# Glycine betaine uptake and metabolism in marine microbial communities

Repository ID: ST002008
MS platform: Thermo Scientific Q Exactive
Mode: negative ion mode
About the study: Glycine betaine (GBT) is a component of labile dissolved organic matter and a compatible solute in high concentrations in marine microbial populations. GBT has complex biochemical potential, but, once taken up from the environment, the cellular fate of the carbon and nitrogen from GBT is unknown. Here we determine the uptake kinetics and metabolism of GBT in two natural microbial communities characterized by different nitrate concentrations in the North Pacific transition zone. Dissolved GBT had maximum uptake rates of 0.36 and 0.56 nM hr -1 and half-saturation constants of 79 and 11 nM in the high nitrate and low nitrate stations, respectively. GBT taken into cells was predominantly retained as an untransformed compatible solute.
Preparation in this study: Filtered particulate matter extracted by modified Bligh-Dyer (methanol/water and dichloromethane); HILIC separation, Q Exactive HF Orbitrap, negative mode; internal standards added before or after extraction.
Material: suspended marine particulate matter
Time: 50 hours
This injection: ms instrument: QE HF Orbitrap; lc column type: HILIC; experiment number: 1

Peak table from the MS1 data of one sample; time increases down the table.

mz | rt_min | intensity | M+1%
129.0912 | 7.11 | 1.4e5 | -
101.0233 | 7.11 | 8.5e4 | -
118.0401 | 7.12 | 3.4e5 | -
157.0512 | 7.12 | 3.4e5 | -
108.0556 | 7.12 | 1.4e5 | -
92.0494 | 7.12 | 1.1e5 | -
114.9351 | 7.14 | 3.9e5 | -
61.0167 | 7.15 | 6.2e5 | -
60.8695 | 7.15 | 5.9e5 | -
188.0926 | 7.15 | 8.5e4 | -
87.0189 | 7.17 | 8.1e4 | -
112.9845 | 7.18 | 1.2e5 | -
112.9981 | 7.20 | 1.4e5 | -
227.9640 | 7.21 | 2.4e5 | -
137.9396 | 7.23 | 1.0e5 | -
60.9668 | 7.26 | 4.8e5 | -
114.9351 | 7.26 | 4.0e5 | -
60.9570 | 7.26 | 2.6e5 | -
60.8696 | 7.29 | 6.1e5 | -
61.9980 | 7.32 | 2.1e5 | -
146.0238 | 7.32 | 9.1e4 | -
154.0865 | 7.34 | 1.3e5 | -
61.0368 | 7.35 | 1.7e5 | -
102.0549 | 7.37 | 1.1e5 | -
61.0273 | 7.40 | 3.0e5 | -
114.9352 | 7.42 | 4.5e5 | -
222.7646 | 7.42 | 3.6e5 | -
219.8976 | 7.42 | 1.3e5 | -
224.7627 | 7.43 | 3.5e5 | -
307.6776 | 7.43 | 2.0e5 | -
72.0079 | 7.43 | 1.9e5 | -
82.0399 | 7.45 | 7.4e5 | -
131.0353 | 7.45 | 7.4e5 | -
120.0556 | 7.45 | 6.9e5 | -
130.0401 | 7.45 | 6.6e5 | -
123.0553 | 7.45 | 6.2e5 | -
68.0130 | 7.45 | 6.1e5 | -
82.0286 | 7.45 | 5.6e5 | -
157.0512 | 7.45 | 5.4e5 | -
171.0669 | 7.45 | 5.4e5 | -
92.0242 | 7.45 | 5.4e5 | -
105.0447 | 7.45 | 5.1e5 | -
121.0509 | 7.45 | 5.0e5 | -
133.0510 | 7.45 | 4.8e5 | -
136.0507 | 7.45 | 4.6e5 | -
186.0780 | 7.45 | 4.6e5 | -
163.0617 | 7.45 | 4.5e5 | -
147.0668 | 7.45 | 4.5e5 | -
148.0507 | 7.45 | 4.2e5 | -
159.0668 | 7.45 | 3.7e5 | -
86.0236 | 7.45 | 3.6e5 | -
81.0446 | 7.45 | 3.4e5 | -
124.0506 | 7.45 | 3.1e5 | -
175.0618 | 7.45 | 2.9e5 | -
111.0553 | 7.45 | 2.8e5 | -
95.0239 | 7.45 | 2.8e5 | -
189.0775 | 7.45 | 2.7e5 | -
198.0780 | 7.45 | 2.4e5 | -
162.0666 | 7.45 | 2.4e5 | -
146.0715 | 7.45 | 2.3e5 | -
173.0825 | 7.45 | 2.2e5 | -
144.0559 | 7.45 | 2.1e5 | -
188.0929 | 7.45 | 9.2e4 | -
60.9673 | 7.46 | 3.2e5 | -
304.6806 | 7.46 | 1.7e5 | -
362.6506 | 7.46 | 1.6e5 | -
227.2017 | 7.48 | 1.1e5 | -
392.8197 | 7.49 | 2.5e5 | -
61.0168 | 7.51 | 5.9e5 | -
60.9567 | 7.51 | 3.3e5 | -
99.0189 | 7.51 | 2.6e5 | -
176.8491 | 7.51 | 1.6e5 | -
97.0396 | 7.51 | 1.5e5 | -
66.0086 | 7.52 | 4.0e5 | -
96.9106 | 7.52 | 3.3e5 | -
110.0349 | 7.52 | 3.1e5 | -
94.9127 | 7.52 | 2.4e5 | -
114.0186 | 7.52 | 2.1e5 | -
390.8217 | 7.52 | 2.0e5 | -
92.0494 | 7.52 | 1.6e5 | -
193.0501 | 7.52 | 1.5e5 | -
265.7377 | 7.52 | 1.3e5 | -
266.7345 | 7.56 | 5.0e5 | -
235.9114 | 7.56 | 4.0e5 | -
158.8442 | 7.56 | 2.6e5 | -
365.6498 | 7.56 | 1.5e5 | -
239.9187 | 7.56 | 1.1e5 | -
80.9097 | 7.57 | 2.6e5 | -
298.6867 | 7.57 | 1.5e5 | -
129.0912 | 7.57 | 9.5e4 | -
299.6854 | 7.59 | 4.3e5 | -
260.7409 | 7.59 | 3.5e5 | -
167.8508 | 7.59 | 3.1e5 | -
61.0056 | 7.59 | 3.0e5 | -
162.8402 | 7.59 | 2.5e5 | -
370.6477 | 7.59 | 2.3e5 | -
157.0116 | 7.59 | 1.1e5 | -
137.9396 | 7.59 | 1.0e5 | -
169.8489 | 7.60 | 4.7e5 | -
160.8422 | 7.60 | 4.4e5 | -
